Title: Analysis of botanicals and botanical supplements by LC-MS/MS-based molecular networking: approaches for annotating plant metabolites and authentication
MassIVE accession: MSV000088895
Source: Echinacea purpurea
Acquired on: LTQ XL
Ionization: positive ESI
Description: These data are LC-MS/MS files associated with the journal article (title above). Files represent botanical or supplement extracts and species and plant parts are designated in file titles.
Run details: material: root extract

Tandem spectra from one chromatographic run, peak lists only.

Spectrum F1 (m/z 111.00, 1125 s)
|m/z|height|
|-----|-----|
|90.18|999|
|68.80|517|
|110.96|334|
|92.92|328|
|82.88|306|
|99.25|155|
|90.98|50|
|54.83|26|

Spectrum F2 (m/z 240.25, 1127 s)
|m/z|height|
|-----|-----|
|94.91|999|
|109.04|743|
|240.26|736|
|183.11|602|
|222.15|449|
|80.94|209|
|82.94|175|
|230.71|159|
|138.10|139|
|123.00|133|
|212.09|122|
|165.06|121|
|182.49|110|
|198.90|97|
|204.37|89|
|213.16|70|
|197.98|66|
|222.96|65|
|196.95|62|
|184.08|60|
|97.01|59|
|84.90|56|
|225.05|52|
|163.88|33|
|142.22|31|
|194.04|30|
|71.01|29|
|93.01|27|

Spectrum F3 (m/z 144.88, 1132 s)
|m/z|height|
|-----|-----|
|103.76|999|
|116.98|165|
|144.96|133|
|104.88|61|
|126.73|60|
|103.10|42|
|129.84|34|
|128.97|30|

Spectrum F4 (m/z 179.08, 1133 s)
|m/z|height|
|-----|-----|
|136.94|999|
|161.06|420|
|120.96|125|
|150.96|98|
|137.84|81|
|133.00|74|
|123.02|60|
|118.93|53|
|108.94|38|
|178.92|34|
|134.94|33|
|94.81|24|

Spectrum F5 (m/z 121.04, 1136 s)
|m/z|height|
|-----|-----|
|92.92|999|
|120.89|609|
|104.93|500|
|78.81|107|

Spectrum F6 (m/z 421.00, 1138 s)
|m/z|height|
|-----|-----|
|403.24|999|
|363.46|483|
|361.12|442|
|385.18|342|
|359.18|323|
|375.31|286|
|319.24|238|
|381.62|231|
|237.08|208|
|321.09|169|
|307.35|160|
|402.34|154|
|281.12|139|
|377.39|131|
|219.26|130|
|333.19|105|
|265.29|91|
|411.69|90|
|389.19|76|
|249.18|74|
|250.97|73|
|421.31|71|
|380.33|69|
|341.22|69|
|305.43|64|
|374.24|62|
|149.03|62|
|258.25|58|

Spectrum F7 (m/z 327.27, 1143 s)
|m/z|height|
|-----|-----|
|266.22|999|
|282.25|568|
|309.01|516|
|211.12|209|
|281.17|171|
|98.95|169|
|284.14|154|
|116.89|121|
|265.52|117|
|99.87|92|
|122.87|81|
|271.08|62|
|108.98|56|
|136.76|56|
|263.12|53|
|177.04|51|
|237.28|51|
|319.66|51|
|96.96|46|
|178.92|41|
|233.00|41|
|223.17|39|
|295.01|39|
|228.08|38|
|254.95|37|
|253.21|35|
|285.99|34|
|200.94|33|

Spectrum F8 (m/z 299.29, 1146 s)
|m/z|height|
|-----|-----|
|268.33|999|
|281.13|557|
|254.21|278|
|282.23|253|
|238.03|144|
|98.94|128|
|256.27|98|
|253.02|95|
|199.09|73|
|241.11|71|
|263.04|68|
|239.32|67|
|138.95|63|
|214.50|61|
|257.33|58|
|172.91|56|
|117.01|52|
|226.09|52|
|209.02|49|
|200.04|48|
|212.97|43|
|255.33|40|
|201.06|37|
|221.26|37|
|218.98|36|
|190.87|36|
|183.14|34|
|210.99|32|

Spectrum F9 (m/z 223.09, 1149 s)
|m/z|height|
|-----|-----|
|205.09|999|
|176.99|928|
|163.15|211|
|187.09|211|
|206.91|196|
|165.03|190|
|149.00|184|
|158.96|147|
|134.94|93|
|195.04|92|
|181.09|81|
|122.83|67|
|147.11|66|
|166.98|60|
|161.14|55|
|110.91|51|
|138.97|45|
|96.91|42|
|124.96|39|
|108.89|37|
|106.80|33|
|126.77|30|
|119.00|30|
|132.92|29|
|150.96|28|
|121.16|27|
|94.89|26|
|182.05|22|

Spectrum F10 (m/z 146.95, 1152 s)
|m/z|height|
|-----|-----|
|118.96|999|
|105.72|354|
|105.06|184|
|147.08|108|
|128.85|88|
|90.92|36|

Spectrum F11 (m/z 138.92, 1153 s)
|m/z|height|
|-----|-----|
|120.98|999|
|96.88|544|
|139.00|256|
|110.97|226|
|94.87|167|
|92.98|125|
|97.75|66|
|80.85|30|
|68.86|30|
|82.97|24|
|56.93|23|
|78.89|22|
|106.99|22|

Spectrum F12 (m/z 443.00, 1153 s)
|m/z|height|
|-----|-----|
|425.27|999|
|424.36|783|
|255.18|487|
|253.20|462|
|383.19|301|
|313.23|258|
|384.92|243|
|364.86|234|
|311.09|219|
|171.08|217|
|237.14|196|
|348.54|188|
|397.10|183|
|368.90|175|
|406.69|167|
|382.27|153|
|251.14|153|
|354.90|143|
|325.14|142|
|409.33|140|
|202.90|130|
|366.54|117|
|180.95|113|
|295.17|112|
|197.02|109|
|209.17|106|
|223.12|103|
|381.20|97|

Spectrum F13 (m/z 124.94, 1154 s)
|m/z|height|
|-----|-----|
|106.86|999|
|96.91|612|
|82.87|154|
|124.91|134|
|80.88|65|
|68.80|40|
|54.97|23|
|112.80|23|

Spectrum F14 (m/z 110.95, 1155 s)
|m/z|height|
|-----|-----|
|90.35|999|
|82.88|424|
|68.81|410|
|92.98|336|
|110.89|286|
|99.35|175|
|54.76|69|
|98.56|41|
|66.99|36|

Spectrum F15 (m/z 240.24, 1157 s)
|m/z|height|
|-----|-----|
|183.05|999|
|108.98|749|
|94.90|712|
|240.13|539|
|222.17|300|
|80.84|182|
|122.99|150|
|82.94|130|
|212.05|127|
|165.02|116|
|198.92|110|
|84.88|88|
|223.21|87|
|96.95|78|
|204.08|53|
|197.90|47|
|161.29|40|
|163.91|38|
|124.19|38|
|151.85|37|
|194.02|36|
|205.13|35|
|167.25|29|
|156.02|29|
|195.15|27|
|79.05|25|
|225.88|21|

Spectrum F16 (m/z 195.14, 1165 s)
|m/z|height|
|-----|-----|
|177.12|999|
|149.03|526|
|167.01|442|
|134.98|435|
|152.95|399|
|136.99|394|
|138.90|357|
|108.97|323|
|150.97|233|
|125.04|216|
|158.92|98|
|120.98|91|
|123.05|89|
|106.93|80|
|94.85|64|
|110.96|60|
|81.03|52|
|132.91|43|
|97.22|33|
|112.94|32|
|119.00|32|
|153.85|25|
|164.97|25|
|98.99|24|
|195.10|23|

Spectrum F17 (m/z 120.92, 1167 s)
|m/z|height|
|-----|-----|
|92.84|999|
|120.91|468|
|104.94|306|
|78.94|141|
|99.82|30|

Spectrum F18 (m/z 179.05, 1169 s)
|m/z|height|
|-----|-----|
|136.93|999|
|160.92|558|
|137.85|182|
|121.00|171|
|151.00|160|
|118.92|121|
|109.01|99|
|94.93|93|
|132.98|91|
|122.99|82|
|107.00|59|
|93.07|44|
|178.97|41|
|135.05|38|
|146.90|26|

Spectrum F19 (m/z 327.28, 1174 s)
|m/z|height|
|-----|-----|
|309.23|999|
|282.35|359|
|266.10|221|
|281.04|174|
|211.02|160|
|239.22|146|
|267.21|140|
|291.11|128|
|235.26|128|
|318.44|102|
|251.12|101|
|286.28|100|
|203.17|97|
|98.86|96|
|213.04|95|
|196.87|93|
|253.12|84|
|327.17|83|
|169.04|82|
|121.14|81|
|176.99|71|
|297.21|60|
|215.02|55|
|299.24|54|
|152.93|53|
|116.92|52|
|263.16|52|
|165.05|51|

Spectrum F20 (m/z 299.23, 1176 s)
|m/z|height|
|-----|-----|
|281.15|999|
|268.18|920|
|238.13|345|
|282.36|332|
|99.01|292|
|254.23|265|
|211.41|163|
|238.97|148|
|225.08|146|
|227.45|96|
|241.02|80|
|263.12|79|
|271.14|78|
|122.86|75|
|258.21|69|
|117.08|69|
|99.93|69|
|283.16|68|
|270.13|62|
|252.98|60|
|186.99|60|
|189.38|59|
|181.20|57|
|213.12|57|
|226.31|57|
|110.97|45|
|212.33|44|
|276.04|42|

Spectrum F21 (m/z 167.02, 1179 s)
|m/z|height|
|-----|-----|
|149.01|999|
|123.01|426|
|138.96|366|
|124.89|361|
|107.01|296|
|120.95|284|
|108.91|234|
|110.91|144|
|125.85|141|
|94.91|123|
|134.99|57|
|92.79|35|
|82.99|30|
|146.05|25|
|167.00|23|
|96.79|21|

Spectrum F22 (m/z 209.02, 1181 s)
|m/z|height|
|-----|-----|
|190.98|999|
|153.00|376|
|166.86|355|
|163.13|295|
|134.96|207|
|181.08|201|
|149.06|196|
|151.05|196|
|167.90|158|
|173.12|152|
|120.92|123|
|124.98|110|
|132.87|90|
|112.95|75|
|106.97|72|
|138.98|63|
|164.85|58|
|177.01|57|
|137.03|57|
|209.03|53|
|193.25|42|
|92.89|41|
|194.01|40|
|123.01|36|
|147.02|35|
|110.95|30|
|109.06|29|
|148.45|26|

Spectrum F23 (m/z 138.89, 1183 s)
|m/z|height|
|-----|-----|
|120.86|999|
|96.89|479|
|111.01|299|
|138.89|189|
|94.88|183|
|92.89|117|
|97.85|115|
|80.89|92|
|96.11|80|
|68.91|77|
|82.88|39|
|110.25|33|
|56.93|31|
|117.98|26|

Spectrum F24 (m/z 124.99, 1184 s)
|m/z|height|
|-----|-----|
|106.97|999|
|96.90|799|
|124.93|168|
|82.92|115|
|80.87|82|
|68.92|61|
|78.95|35|

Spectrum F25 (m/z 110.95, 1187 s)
|m/z|height|
|-----|-----|
|90.19|999|
|68.90|450|
|110.95|269|
|92.89|178|
|82.89|169|
|99.33|103|
|90.97|47|
|98.73|27|

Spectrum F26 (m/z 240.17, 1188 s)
|m/z|height|
|-----|-----|
|94.91|999|
|183.03|841|
|109.00|839|
|240.18|824|
|222.12|319|
|122.96|282|
|165.12|208|
|198.86|189|
|82.80|180|
|182.16|159|
|80.79|125|
|84.83|92|
|212.19|88|
|170.12|84|
|194.04|62|
|196.08|62|
|210.34|57|
|181.14|54|
|142.02|51|
|154.03|47|
|204.08|44|
|225.12|42|
|156.01|41|
|162.92|32|
|152.88|30|
|180.02|30|
|70.79|27|
|136.83|27|

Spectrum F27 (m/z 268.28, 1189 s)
|m/z|height|
|-----|-----|
|250.13|999|
|94.95|819|
|123.00|643|
|211.20|629|
|268.11|504|
|108.94|427|
|96.85|363|
|80.91|335|
|110.81|236|
|136.99|210|
|210.30|177|
|227.05|175|
|244.97|132|
|169.01|130|
|222.02|122|
|206.14|121|
|231.98|105|
|240.04|105|
|226.09|94|
|209.08|80|
|78.81|77|
|238.95|77|
|194.11|75|
|236.23|69|
|212.19|64|
|192.01|63|
|183.03|54|
|151.20|47|

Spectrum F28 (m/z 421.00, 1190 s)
|m/z|height|
|-----|-----|
|403.32|999|
|363.21|859|
|361.23|684|
|333.40|349|
|377.30|334|
|307.08|305|
|385.34|275|
|402.62|246|
|248.26|245|
|374.96|216|
|191.05|211|
|359.46|207|
|220.98|190|
|319.33|183|
|219.16|176|
|349.16|158|
|292.78|157|
|358.77|152|
|285.23|144|
|332.47|121|
|189.11|121|
|280.98|121|
|345.19|120|
|192.76|115|
|399.32|115|
|367.34|93|
|304.35|92|
|139.99|90|

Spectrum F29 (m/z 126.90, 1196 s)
|m/z|height|
|-----|-----|
|108.91|999|
|98.96|229|
|84.79|156|
|56.90|99|
|80.88|96|
|82.91|80|
|126.92|67|
|110.81|26|

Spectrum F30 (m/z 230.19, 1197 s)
|m/z|height|
|-----|-----|
|130.87|999|
|90.92|921|
|129.01|799|
|174.07|330|
|115.92|325|
|157.03|215|
|173.42|136|
|146.09|123|
|212.04|96|
|114.91|89|
|102.92|87|
|202.13|86|
|155.89|81|
|127.90|79|
|167.13|70|
|131.94|56|
|166.07|46|
|158.80|46|
|188.96|45|
|188.03|45|
|147.04|43|
|215.04|42|
|171.74|28|
|104.93|28|
|158.07|26|
|187.10|25|
|170.04|22|
